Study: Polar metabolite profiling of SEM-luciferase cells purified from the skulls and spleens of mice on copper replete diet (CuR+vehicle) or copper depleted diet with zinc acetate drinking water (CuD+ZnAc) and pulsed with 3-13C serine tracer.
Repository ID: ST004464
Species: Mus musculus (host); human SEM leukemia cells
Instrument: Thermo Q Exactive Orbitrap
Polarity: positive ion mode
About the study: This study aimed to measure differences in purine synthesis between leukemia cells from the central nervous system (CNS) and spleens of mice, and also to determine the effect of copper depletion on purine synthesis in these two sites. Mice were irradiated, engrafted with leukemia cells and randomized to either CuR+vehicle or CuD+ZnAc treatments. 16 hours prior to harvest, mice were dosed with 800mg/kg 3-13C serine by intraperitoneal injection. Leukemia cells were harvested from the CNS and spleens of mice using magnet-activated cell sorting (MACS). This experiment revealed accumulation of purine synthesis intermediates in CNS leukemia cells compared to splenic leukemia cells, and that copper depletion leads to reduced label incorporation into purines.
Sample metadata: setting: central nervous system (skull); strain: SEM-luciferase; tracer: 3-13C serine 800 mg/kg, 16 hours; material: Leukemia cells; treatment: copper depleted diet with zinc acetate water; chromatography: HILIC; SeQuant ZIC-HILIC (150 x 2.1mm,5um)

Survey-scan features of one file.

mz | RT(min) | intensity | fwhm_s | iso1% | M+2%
177.039 | 7.51 | 6.0e5 | 17 | - | -
79.451 | 7.51 | 4.9e5 | 21 | - | -
452.019 | 7.51 | 4.5e5 | 9 | - | -
114.115 | 7.51 | 2.5e5 | 9 | - | -
114.054 | 7.53 | 1.2e6 | 17 | - | -
332.081 | 7.53 | 8.1e5 | 11 | - | -
658.031 | 7.53 | 6.6e5 | 19 | - | -
375.073 | 7.53 | 4.9e5 | 9 | - | -
79.227 | 7.53 | 4.5e5 | 21 | - | -
349.058 | 7.53 | 3.1e5 | 16 | - | -
430.204 | 7.53 | 3.0e5 | 10 | - | -
78.785 | 7.53 | 2.9e5 | 14 | - | -
95.060 | 7.53 | 1.9e5 | 13 | - | -
721.021 | 7.55 | 1.3e6 | 24 | - | -
411.098 | 7.55 | 1.1e6 | 11 | - | -
660.029 | 7.55 | 6.8e5 | 19 | - | -
336.312 | 7.55 | 6.3e5 | 30 | - | -
551.027 | 7.55 | 6.2e5 | 16 | - | -
86.096 | 7.55 | 5.4e5 | 11 | - | -
505.017 | 7.55 | 4.3e5 | 15 | - | -
116.106 | 7.55 | 3.6e5 | 30 | - | -
395.025 | 7.57 | 1.2e6 | 19 | - | -
84.044 | 7.57 | 7.2e5 | 7 | - | -
344.025 | 7.57 | 5.7e5 | 24 | - | -
723.018 | 7.57 | 4.4e5 | 18 | - | -
257.996 | 7.58 | 1.2e6 | 21 | - | -
552.024 | 7.58 | 1.1e6 | 16 | - | -
389.036 | 7.58 | 9.2e5 | 18 | - | -
553.024 | 7.58 | 7.8e5 | 17 | - | -
107.065 | 7.58 | 4.2e5 | 24 | - | -
79.671 | 7.58 | 3.2e5 | 14 | - | -
371.023 | 7.60 | 1.1e6 | 32 | - | -
607.025 | 7.60 | 8.9e5 | 11 | - | -
72.055 | 7.60 | 6.9e5 | 13 | - | -
605.027 | 7.60 | 6.7e5 | 17 | - | -
556.020 | 7.60 | 5.8e5 | 9 | - | -
164.029 | 7.60 | 4.7e5 | 21 | - | -
441.106 | 7.60 | 4.3e5 | 17 | - | -
79.672 | 7.60 | 3.4e5 | 17 | - | -
71.072 | 7.60 | 2.9e5 | 26 | - | -
115.050 | 7.62 | 9.3e5 | 18 | - | -
178.122 | 7.62 | 7.2e5 | 26 | - | -
134.069 | 7.62 | 6.2e5 | 13 | - | -
342.087 | 7.62 | 5.1e5 | 17 | - | -
79.005 | 7.62 | 4.5e5 | 19 | - | -
98.984 | 7.64 | 1.1e6 | 10 | - | -
361.071 | 7.64 | 1.0e6 | 10 | - | -
499.186 | 7.64 | 7.6e5 | 10 | - | -
240.095 | 7.64 | 6.2e5 | 8 | - | -
91.713 | 7.64 | 5.5e5 | 14 | - | -
79.449 | 7.64 | 5.0e5 | 18 | - | -
79.007 | 7.64 | 4.9e5 | 21 | - | -
603.029 | 7.64 | 4.8e5 | 11 | - | -
397.023 | 7.64 | 4.6e5 | 15 | - | -
164.084 | 7.66 | 9.8e5 | 8 | - | -
91.713 | 7.66 | 6.9e5 | 16 | - | -
87.079 | 7.66 | 5.9e5 | 15 | - | -
79.229 | 7.66 | 5.4e5 | 21 | - | -
249.964 | 7.66 | 3.7e5 | 10 | - | -
157.073 | 7.68 | 1.2e6 | 16 | - | -
247.967 | 7.68 | 1.0e6 | 11 | - | -
166.062 | 7.68 | 6.3e5 | 14 | - | -
432.118 | 7.68 | 6.3e5 | 13 | - | -
71.073 | 7.70 | 8.8e5 | 17 | - | -
261.597 | 7.70 | 7.5e5 | 13 | - | -
523.165 | 7.70 | 6.5e5 | 9 | - | -
121.062 | 7.70 | 5.4e5 | 18 | - | -
367.047 | 7.72 | 1.2e6 | 14 | - | -
405.187 | 7.72 | 1.2e6 | 11 | - | -
86.096 | 7.72 | 8.8e5 | 11 | - | -
262.597 | 7.72 | 4.9e5 | 8 | - | -
75.063 | 7.72 | 4.5e5 | 18 | - | -
612.137 | 7.74 | 1.3e6 | 16 | 43 | -
445.357 | 7.74 | 6.1e5 | 24 | - | -
125.070 | 7.74 | 3.7e5 | 44 | - | -
78.067 | 7.74 | 3.7e5 | 10 | - | -
385.135 | 7.76 | 7.3e5 | 16 | - | -
258.076 | 7.76 | 6.8e5 | 10 | - | -
391.120 | 7.76 | 5.8e5 | 11 | - | -
369.042 | 7.76 | 5.6e5 | 11 | - | -
171.137 | 7.76 | 5.6e5 | 49 | - | -
296.054 | 7.78 | 1.0e6 | 18 | - | -
178.058 | 7.78 | 5.9e5 | 17 | - | -
412.367 | 7.78 | 5.9e5 | 21 | - | -
186.196 | 7.78 | 4.7e5 | 38 | - | -
419.293 | 7.78 | 4.1e5 | 40 | - | -
168.157 | 7.78 | 3.9e5 | 19 | - | -
150.058 | 7.78 | 3.1e5 | 19 | - | -
688.081 | 7.79 | 9.5e5 | 14 | - | -
283.101 | 7.79 | 7.5e5 | 13 | - | -
221.015 | 7.79 | 4.0e5 | 15 | - | -
444.306 | 7.79 | 4.0e5 | 24 | - | -
270.095 | 7.79 | 3.2e5 | 19 | - | -
380.148 | 7.79 | 3.1e5 | 21 | - | -
758.538 | 7.79 | 3.1e5 | 19 | - | -
438.196 | 7.79 | 3.1e5 | 15 | - | -
123.988 | 7.81 | 7.4e5 | 22 | - | -
297.123 | 7.81 | 3.0e5 | 8 | - | -
211.017 | 7.81 | 2.7e5 | 10 | - | -
332.968 | 7.83 | 3.0e5 | 9 | - | -
